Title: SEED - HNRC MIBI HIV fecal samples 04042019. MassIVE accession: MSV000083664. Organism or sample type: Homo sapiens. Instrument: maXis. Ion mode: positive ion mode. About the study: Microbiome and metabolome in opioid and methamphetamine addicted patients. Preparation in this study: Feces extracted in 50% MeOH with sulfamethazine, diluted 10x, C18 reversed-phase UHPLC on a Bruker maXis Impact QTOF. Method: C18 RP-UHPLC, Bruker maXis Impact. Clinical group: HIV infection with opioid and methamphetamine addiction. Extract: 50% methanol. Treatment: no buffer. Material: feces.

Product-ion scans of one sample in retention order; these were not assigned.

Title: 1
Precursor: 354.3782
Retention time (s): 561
88.076[7];102.093[7];
147.122[6];284.299[47];
285.301[15];354.379[100]

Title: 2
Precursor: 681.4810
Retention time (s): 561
81.071[1];142.940[5];
284.816[1];294.281[1];
513.311[1];520.524[1];
537.514[4];538.523[16];
539.533[5];540.540[1];
678.595[1];679.447[1];
679.548[2];681.482[100]

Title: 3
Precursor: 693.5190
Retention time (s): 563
142.939[4];161.133[2];
284.822[2];319.234[2];
321.244[6];323.257[2];
346.793[2];397.275[2];
414.308[2];678.587[7];
679.561[3];679.606[3];
691.481[2];693.515[100]

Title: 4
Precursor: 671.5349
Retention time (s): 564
141.129[5];281.248[6];
299.263[5];309.262[12];
310.263[3];319.246[4];
337.253[4];355.269[28];
356.273[6];357.283[7];
652.573[11];653.574[5];
668.476[8];669.429[100]

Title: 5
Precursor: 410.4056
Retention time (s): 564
95.087[2];210.225[12];
211.228[2];228.236[100];
229.239[16];230.241[1];
410.406[1]

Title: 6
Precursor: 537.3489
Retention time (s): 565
142.028[9];150.057[3];
256.267[7];282.286[13];
283.284[4];284.299[2];
299.312[3];311.298[3];
537.347[100]

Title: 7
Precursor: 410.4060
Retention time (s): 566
95.087[2];210.225[15];
211.229[4];228.236[100];
229.240[16]

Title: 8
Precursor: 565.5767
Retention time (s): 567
184.890[2];281.299[15];
282.284[85];283.287[26];
284.293[3];299.311[30];
300.314[8];309.330[17];
310.315[100];311.318[24];
312.322[2];327.341[27];
328.342[9];565.574[7]

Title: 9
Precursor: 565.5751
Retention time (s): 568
142.942[2];281.299[18];
282.284[99];283.286[21];
284.292[2];299.309[22];
300.312[7];309.331[18];
310.316[100];311.318[30];
312.324[1];327.341[25];
328.347[8];565.574[11]

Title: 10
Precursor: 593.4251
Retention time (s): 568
142.941[9];184.890[2];
239.202[2];310.306[1];
334.242[2];481.295[2];
513.305[2];590.479[1];
590.563[3];591.579[2];
593.428[100]

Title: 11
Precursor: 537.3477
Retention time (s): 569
142.028[10];184.893[3];
256.262[3];281.300[3];
282.283[20];283.287[4];
284.300[4];299.311[4];
311.296[3];355.077[3];
365.184[2];499.282[19];
500.288[4];537.347[100]

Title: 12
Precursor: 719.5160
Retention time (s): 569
142.939[1];227.200[1];
252.275[1];253.267[1];
264.273[7];265.275[2];
282.284[1];415.324[1];
518.504[2];536.503[2];
603.451[2];698.605[2];
716.452[1];719.517[100]

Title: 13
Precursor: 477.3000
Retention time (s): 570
91.056[4];147.119[9];
163.000[4];177.011[4];
184.889[7];187.094[4];
253.045[100];254.050[14];
271.055[7];309.109[57];
310.112[9];365.172[27];
366.175[8];462.267[4]

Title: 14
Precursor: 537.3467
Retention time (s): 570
142.028[8];184.892[3];
253.045[2];281.297[2];
282.285[16];283.286[3];
284.294[2];299.310[6];
309.110[5];311.297[3];
365.176[3];499.282[41];
500.289[10];537.346[100]

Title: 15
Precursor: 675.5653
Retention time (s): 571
161.134[4];215.183[6];
221.156[5];247.173[7];
247.246[5];261.189[5];
265.256[7];275.204[5];
283.267[8];311.280[5];
321.262[6];339.273[11];
357.284[100];358.287[27]

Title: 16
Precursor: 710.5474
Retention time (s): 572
145.103[19];215.184[16];
227.146[17];245.158[25];
309.262[97];310.264[24];
337.257[56];338.263[20];
355.267[100];356.273[29];
412.290[33];430.301[61];
696.604[50];697.603[17]

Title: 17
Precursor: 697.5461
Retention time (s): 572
323.261[10];324.265[1];
397.273[2];398.283[1];
414.304[1];415.312[1];
697.548[100]

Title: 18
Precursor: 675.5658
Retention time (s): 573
135.119[5];149.135[5];
161.135[5];215.182[6];
221.157[5];247.174[7];
261.190[7];265.256[8];
283.267[6];311.277[6];
321.262[5];339.274[15];
357.284[100];358.288[30]

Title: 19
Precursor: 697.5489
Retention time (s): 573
121.102[1];158.084[2];
201.166[2];215.182[1];
229.166[1];321.254[1];
323.262[10];324.263[2];
339.272[3];397.280[2];
414.304[8];415.308[3];
695.529[3];697.547[100]

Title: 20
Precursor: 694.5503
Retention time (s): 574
147.119[6];158.083[13];
201.166[12];215.183[15];
229.163[5];243.215[6];
318.211[5];321.250[31];
322.251[12];323.267[5];
339.273[32];340.278[9];
414.306[100];415.310[28]

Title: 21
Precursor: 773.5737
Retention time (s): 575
267.137[1];357.289[1];
358.287[2];360.298[1];
374.198[1];413.206[1];
415.289[7];416.299[2];
603.448[2];717.522[1];
771.393[1];771.492[1];
771.566[5];773.575[100]

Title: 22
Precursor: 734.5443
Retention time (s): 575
149.136[7];163.149[6];
195.140[7];339.270[5];
357.283[62];358.290[16];
359.298[34];360.302[7];
436.287[12];716.537[19];
717.538[10];731.547[6];
732.532[8];734.545[100]

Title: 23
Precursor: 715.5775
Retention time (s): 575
121.102[5];135.118[6];
149.136[9];249.189[7];
323.282[12];341.287[24];
357.284[34];358.289[7];
359.300[25];416.321[56];
417.324[16];696.602[33];
697.603[16];713.458[100]

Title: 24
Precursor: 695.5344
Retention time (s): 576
149.135[1];158.082[2];
201.166[3];215.184[3];
243.214[1];321.246[36];
322.248[8];339.272[6];
340.278[2];414.306[17];
415.311[5];416.313[1];
625.426[1];695.532[100]

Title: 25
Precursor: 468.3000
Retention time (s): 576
208.045[77];209.051[23];
220.046[9];234.060[14];
248.082[9];262.095[4];
276.109[4];400.236[11];
401.245[5];466.536[6];
468.299[100]

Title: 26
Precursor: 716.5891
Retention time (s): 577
135.119[4];149.135[4];
158.083[4];163.149[3];
177.130[3];323.278[23];
324.281[7];341.289[32];
342.292[9];416.322[100];
417.324[30];696.602[4];
713.455[9];714.459[5]

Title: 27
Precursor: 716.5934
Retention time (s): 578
135.119[6];149.134[5];
158.084[4];163.151[5];
252.163[4];323.279[28];
324.281[7];341.289[37];
342.292[9];416.322[100];
417.326[27];418.328[4];
713.455[8];714.462[4]

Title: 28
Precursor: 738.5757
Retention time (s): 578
268.307[1];277.219[1];
310.324[1];323.263[5];
324.262[1];438.306[5];
439.307[2];625.427[1];
663.550[2];664.543[1];
704.488[1];735.540[2];
736.554[3];738.576[100]

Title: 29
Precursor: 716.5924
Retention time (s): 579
149.135[5];163.151[5];
299.261[5];323.278[31];
324.282[8];341.289[41];
342.292[13];416.322[100];
417.325[27];538.526[5];
696.603[7];697.612[5];
713.455[22];714.460[11]

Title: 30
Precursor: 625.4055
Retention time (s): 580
331.960[1];393.977[3];
413.983[3];415.980[2];
455.994[3];457.988[1];
476.000[3];477.995[4];
540.014[11];541.024[2];
558.027[4];622.038[100];
623.041[24];625.403[17]
